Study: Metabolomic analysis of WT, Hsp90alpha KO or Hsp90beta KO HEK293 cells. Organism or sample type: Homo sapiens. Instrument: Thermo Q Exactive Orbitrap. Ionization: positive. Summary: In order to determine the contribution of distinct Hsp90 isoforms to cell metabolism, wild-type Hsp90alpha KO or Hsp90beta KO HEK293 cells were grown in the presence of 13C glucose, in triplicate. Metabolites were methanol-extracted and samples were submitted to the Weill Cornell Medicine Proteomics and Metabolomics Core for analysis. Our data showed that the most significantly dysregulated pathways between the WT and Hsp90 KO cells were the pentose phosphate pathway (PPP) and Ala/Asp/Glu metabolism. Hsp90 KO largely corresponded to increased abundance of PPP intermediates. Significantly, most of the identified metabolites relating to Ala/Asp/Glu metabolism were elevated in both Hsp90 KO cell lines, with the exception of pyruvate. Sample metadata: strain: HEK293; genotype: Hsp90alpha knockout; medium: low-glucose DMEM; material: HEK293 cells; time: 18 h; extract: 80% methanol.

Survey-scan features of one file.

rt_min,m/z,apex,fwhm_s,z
13.42,427.052,1.2e6,16,1
13.42,425.046,6.0e5,16,1
13.42,277.103,5.4e5,21,1
13.44,405.009,1.2e6,21,1
13.44,410.026,5.4e5,21,1
13.48,114.091,7.6e5,20,-
13.50,340.081,7.1e5,21,1
13.67,83.060,1.5e6,9,-
13.71,404.025,1.9e6,19,1
13.73,613.159,1.2e7,19,1
13.81,132.102,6.9e5,226,-
13.83,635.141,7.4e5,28,1
13.83,248.076,6.8e5,33,1
13.85,102.128,4.9e6,11,-
14.02,130.050,5.9e5,76,-
14.04,102.128,4.7e6,5,-
14.04,277.103,6.4e5,15,1
14.09,305.098,5.5e6,15,1
14.09,327.079,2.0e6,17,1
14.09,631.170,7.4e5,10,1
14.13,133.097,1.4e6,20,1
14.13,81.045,6.0e5,95,-
14.17,102.128,4.9e6,9,-
14.24,263.087,2.2e6,14,1
14.24,285.069,4.9e5,12,1
14.24,245.077,4.8e5,14,1
14.30,102.128,5.0e6,6,-
14.34,249.071,1.5e6,13,1
14.43,444.031,7.9e5,18,1
14.47,102.128,5.0e6,7,-
14.51,502.002,5.0e6,18,1
14.51,484.975,2.3e6,18,1
14.51,507.019,2.2e6,18,1
14.51,181.028,1.0e6,37,1
14.51,489.992,9.4e5,18,1
14.51,487.985,5.2e5,18,1
14.53,505.012,1.1e6,18,1
14.53,222.055,6.4e5,30,1
14.53,506.958,4.9e5,25,-
14.72,483.991,2.7e6,18,1
14.72,489.008,5.5e5,19,1
14.74,102.128,5.5e6,20,-
15.19,147.113,2.8e7,16,1
15.19,130.086,1.0e7,16,1
15.19,129.102,6.9e5,18,1
15.21,74.096,7.7e5,207,-
15.21,84.081,4.3e5,19,1
15.23,169.095,8.3e5,24,-
15.23,118.086,5.7e5,22,-
15.25,424.101,1.2e6,14,1
15.27,102.128,6.2e6,38,-
15.27,80.049,7.4e5,363,-
15.48,523.998,1.6e6,20,1
15.50,102.128,5.9e6,14,-
15.50,529.014,7.1e5,20,1
15.63,83.060,1.2e6,34,-
15.67,175.119,3.9e7,24,1
15.69,197.101,9.6e5,25,1
15.69,176.116,5.7e5,24,1
15.76,81.045,5.1e5,111,-
15.90,598.068,5.7e5,18,1
16.10,74.096,7.3e5,36,-
16.34,74.096,7.1e5,5,-
16.36,80.049,7.8e5,7,-
16.47,74.096,7.2e5,9,-
16.47,118.086,5.7e5,108,-
16.49,80.049,7.7e5,8,-
16.71,114.091,8.9e5,240,-
16.80,142.948,9.3e5,58,-
16.80,164.930,4.4e5,46,-
16.82,74.096,7.5e5,20,-
16.91,80.049,8.5e5,25,-
17.04,163.133,2.1e6,427,-
17.06,74.096,8.5e5,22,-
17.08,322.077,6.4e6,14,1
17.08,344.058,3.2e6,15,1
17.08,665.128,5.9e5,11,1
17.10,366.040,4.9e5,19,1
17.15,180.159,5.1e5,561,1
17.28,102.128,7.2e6,34,-
17.28,80.049,8.7e5,23,-
17.28,74.096,7.9e5,7,1
17.36,130.159,3.6e6,381,1
17.36,103.131,4.9e5,63,1
17.38,80.049,8.8e5,11,-
17.43,74.096,8.1e5,11,-
17.43,88.112,5.9e5,344,1
17.45,108.081,9.8e5,540,-
17.45,142.948,8.6e5,11,-
17.45,118.086,5.4e5,11,-
17.47,164.930,4.9e5,21,-
19.47,184.073,7.1e5,7,1
19.49,124.087,5.8e5,6,-
19.72,184.073,4.6e5,19,1
19.76,124.087,1.4e6,14,1
19.95,124.087,1.0e8,8,1
19.95,123.079,1.4e7,8,1
19.95,149.082,5.8e6,8,1
19.95,135.079,5.0e6,8,1
19.95,81.045,2.9e6,5,1
